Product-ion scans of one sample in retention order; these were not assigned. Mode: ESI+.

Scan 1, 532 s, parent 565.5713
	184.889/7.0
	281.299/12.6
	282.278/69.1
	283.281/11.9
	299.301/10.0
	309.323/14.8
	310.312/58.9
	311.316/12.1
	327.337/15.3
	565.569/100.0

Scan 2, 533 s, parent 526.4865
	135.013/9.8
	184.874/13.0
	190.901/100.0
	224.234/10.5
	226.948/21.1
	264.267/21.3
	478.458/21.3
	490.467/18.8
	508.473/39.8
	509.484/15.8

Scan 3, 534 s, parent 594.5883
	184.885/22.1
	236.240/17.7
	264.265/100.0
	265.271/21.4
	310.302/23.2
	456.840/14.9
	576.567/75.1
	577.589/37.0
	591.407/16.3
	594.587/14.5

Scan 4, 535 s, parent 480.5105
	109.106/7.7
	156.135/7.1
	184.886/7.7
	190.899/7.7
	256.257/16.0
	284.808/15.1
	310.811/7.7
	310.834/7.4
	369.950/7.4
	480.508/100.0

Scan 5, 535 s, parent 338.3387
	103.980/48.2
	128.028/48.2
	128.951/44.6
	157.080/42.9
	163.909/44.6
	198.252/46.4
	213.975/44.6
	256.078/53.6
	326.923/69.6
	336.189/100.0

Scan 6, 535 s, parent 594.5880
	90.977/13.3
	184.889/14.0
	236.235/37.0
	252.269/16.1
	264.266/100.0
	265.274/17.0
	282.278/18.8
	558.553/11.5
	576.576/66.9
	577.571/29.7

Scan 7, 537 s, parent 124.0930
	116.974/100.0

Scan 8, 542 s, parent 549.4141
	90.978/29.2
	94.064/21.2
	184.885/54.0
	190.899/35.0
	236.889/21.9
	296.329/26.3
	298.340/62.8
	315.001/21.2
	493.487/21.9
	549.417/100.0

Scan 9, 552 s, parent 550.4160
	175.114/38.3
	185.129/41.5
	216.917/34.0
	245.067/33.0
	298.351/66.0
	471.384/37.2
	484.905/34.0
	547.377/48.9
	548.613/36.2
	550.411/100.0

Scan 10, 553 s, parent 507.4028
	224.237/8.0
	236.236/53.5
	252.264/11.5
	264.268/100.0
	265.272/12.1
	282.280/21.2
	474.472/9.9
	492.481/94.1
	493.484/18.2
	507.407/27.1

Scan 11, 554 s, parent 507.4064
	236.202/10.3
	236.233/29.2
	252.263/12.1
	264.223/10.1
	264.265/75.0
	282.276/19.3
	492.484/100.0
	493.478/18.9
	505.461/9.5
	507.406/56.6

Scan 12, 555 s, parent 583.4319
	80.950/21.4
	90.977/10.8
	184.893/12.8
	190.904/9.2
	248.861/9.9
	253.107/8.2
	311.929/9.9
	416.791/8.9
	446.761/11.6
	583.436/100.0

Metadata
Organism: Homo sapiens
MS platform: impact
Sample: clinical group: healthy; time: day 6; material: feces; method: C18 reverse phase, ESI positive, Maxis Impact HD; extract: ethanol-water (9:1)
Title: Malawi Legume Study
Tags: Stool, metabolomics
